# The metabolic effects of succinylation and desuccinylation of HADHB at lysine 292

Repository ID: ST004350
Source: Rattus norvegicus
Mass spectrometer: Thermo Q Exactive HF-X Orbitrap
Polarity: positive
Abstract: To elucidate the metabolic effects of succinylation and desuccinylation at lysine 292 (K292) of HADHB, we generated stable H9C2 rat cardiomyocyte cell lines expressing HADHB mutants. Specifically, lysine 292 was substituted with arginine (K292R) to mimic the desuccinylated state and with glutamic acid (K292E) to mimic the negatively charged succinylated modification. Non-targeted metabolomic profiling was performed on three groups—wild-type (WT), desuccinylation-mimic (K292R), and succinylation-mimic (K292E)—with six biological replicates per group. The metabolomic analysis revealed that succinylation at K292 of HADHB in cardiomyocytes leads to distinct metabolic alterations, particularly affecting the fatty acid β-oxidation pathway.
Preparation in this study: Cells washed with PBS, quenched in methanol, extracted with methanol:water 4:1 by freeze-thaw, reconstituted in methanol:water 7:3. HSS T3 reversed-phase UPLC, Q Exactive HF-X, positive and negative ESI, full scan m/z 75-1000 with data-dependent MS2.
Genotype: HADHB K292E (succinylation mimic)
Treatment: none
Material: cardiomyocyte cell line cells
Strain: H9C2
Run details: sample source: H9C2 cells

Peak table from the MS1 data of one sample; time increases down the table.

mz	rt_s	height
149.0963	66	1.2e6
133.0859	66	1.1e6
115.0949	66	9.9e5
297.0826	66	9.7e5
128.1071	66	8.7e5
117.0551	66	7.7e5
113.9639	66	7.7e5
90.0748	66	7.0e5
577.1286	66	5.8e5
165.1276	66	5.4e5
385.3466	66	4.6e5
196.9606	67	7.7e6
108.0811	67	4.4e6
95.0862	67	4.1e6
110.0604	67	2.7e6
116.0108	67	2.6e6
90.0918	67	2.4e6
127.0756	67	2.2e6
141.0912	67	2.0e6
392.9935	67	1.4e6
137.0961	67	9.6e5
151.0750	67	8.0e5
352.0550	68	6.2e6
241.0230	68	5.5e6
109.1015	68	4.8e6
113.0351	68	3.9e6
125.0962	68	2.8e6
212.0434	68	2.7e6
93.0704	68	1.7e6
635.1418	68	7.1e6
104.0534	68	5.9e6
214.0867	68	5.2e6
215.0163	68	5.1e6
179.0482	68	4.5e6
152.0710	68	4.0e6
203.2233	68	4.0e6
137.1324	68	3.9e6
444.0309	68	3.7e6
81.0704	68	3.5e6
152.0319	68	3.1e6
185.1649	68	2.7e6
426.9922	68	2.5e6
168.0655	68	2.5e6
192.0326	68	2.3e6
90.0458	69	5.5e6
121.0649	69	5.2e6
191.0481	69	5.1e6
137.0595	69	3.7e6
94.0417	69	2.5e6
109.0649	69	2.5e6
139.1119	70	4.8e6
118.0652	71	6.6e6
133.0991	71	5.4e6
96.0375	71	2.5e6
404.0270	71	2.2e6
82.0656	71	1.6e6
166.0665	71	6.3e6
301.2711	71	2.5e6
171.0564	71	2.4e6
262.9064	72	4.0e6
219.1419	72	2.4e6
173.1281	72	2.1e6
508.0049	73	2.9e6
180.1725	73	2.6e6
294.2275	73	1.8e6
294.1551	74	4.5e6
172.9566	74	3.5e6
94.1379	74	2.7e6
183.1099	74	2.1e6
218.9845	74	1.9e6
154.0834	74	3.3e6
196.9612	74	2.4e6
332.9338	74	1.5e6
276.1443	75	2.1e6
143.0338	75	2.0e6
94.0455	75	1.8e6
193.9305	75	1.3e6
214.0867	76	2.3e6
291.9073	76	1.9e6
126.0220	76	1.7e6
213.9828	76	1.5e6
608.0885	76	1.2e6
147.1129	77	6.5e6
332.5616	77	3.2e6
186.1181	77	1.8e6
355.0702	77	1.8e6
308.5841	77	1.6e6
658.8906	77	1.6e6
215.0163	77	1.2e6
364.0652	77	9.5e5
104.0710	77	2.5e6
614.1631	77	2.3e6
147.0763	77	2.2e6
99.5126	77	2.0e6
635.1420	77	1.9e6
134.0447	77	1.6e6
310.0864	77	1.6e6
148.0425	77	1.6e6
96.0422	77	1.5e6
240.1089	77	1.3e6
138.0549	77	1.3e6
161.0809	77	9.3e5
245.1499	77	6.8e5
119.0491	78	3.6e6
253.9504	78	3.2e6
147.0441	78	2.4e6
139.1621	78	1.6e6
135.0026	78	1.1e6
164.0297	78	9.9e5
152.0163	79	1.5e6
164.1271	79	1.0e6
284.0984	79	9.8e5
210.0246	79	9.6e5
234.1337	79	6.8e5
324.0675	80	6.0e6
248.0324	80	4.6e6
645.1317	80	3.8e6
364.1178	80	3.0e6
146.0812	80	2.5e6
130.4922	80	2.2e6
283.1645	80	1.9e6
114.0554	80	1.9e6
132.1172	80	1.4e6
116.9949	80	1.4e6
133.1002	80	1.3e6
229.9065	80	9.1e5
173.1172	80	9.1e5
148.0967	80	7.0e5
370.3546	80	6.2e5
192.7884	80	6.7e6
220.1181	80	2.8e6
405.0098	80	2.6e6
288.6790	80	2.0e6
106.0503	80	1.8e6
153.0110	80	1.4e6
262.1652	80	1.0e6
214.0251	80	1.0e6
137.0962	80	9.0e5
314.0919	80	8.9e5
113.0713	80	8.4e5
99.0559	80	8.2e5
128.1072	80	5.6e5
208.1126	81	2.3e6
169.1223	81	1.9e6
143.0814	81	8.4e5
209.1533	81	6.2e5
86.0605	82	6.3e6
271.0918	82	4.4e6
173.9847	82	3.5e6
519.1371	82	2.0e6
452.2506	82	1.6e6
153.9788	82	1.0e6
123.0600	82	8.4e5
159.0652	82	7.0e5
206.1468	82	6.1e5
176.0377	83	6.6e6
300.6770	83	2.5e6
156.0767	83	1.6e6
610.1785	83	1.3e6
593.1573	83	9.6e5
139.0503	83	8.5e5
391.2845	83	8.0e5
154.9780	83	7.6e5
447.3464	83	7.4e5
165.0910	83	6.9e5
142.0862	83	6.5e5
137.0461	83	5.7e6
221.0924	83	3.0e6
144.0657	83	2.2e6
189.1235	83	2.1e6
369.3504	83	2.0e6
203.0818	83	1.1e6
158.1175	83	1.1e6
219.1341	83	9.8e5
188.1640	83	8.1e5
106.0656	83	7.8e5
167.0700	83	7.1e5
95.0444	83	6.6e5
205.0966	83	5.0e5
149.0308	83	5.0e5
208.0053	84	3.2e6
313.2355	84	8.0e5
162.0340	84	7.4e5
172.1698	84	6.2e5
301.1419	85	6.4e6
149.0963	85	1.1e6
161.0959	85	9.9e5
192.0954	85	9.5e5
239.0907	85	9.1e5
151.0970	86	3.0e6
158.0813	86	9.1e5
162.0583	86	6.4e6
236.9570	86	1.4e6
199.9984	86	5.6e5
158.9221	86	5.0e5
177.9577	86	4.8e5
168.1234	87	1.2e6
198.0975	87	9.9e5
271.2264	87	6.6e5
286.7910	88	1.8e6
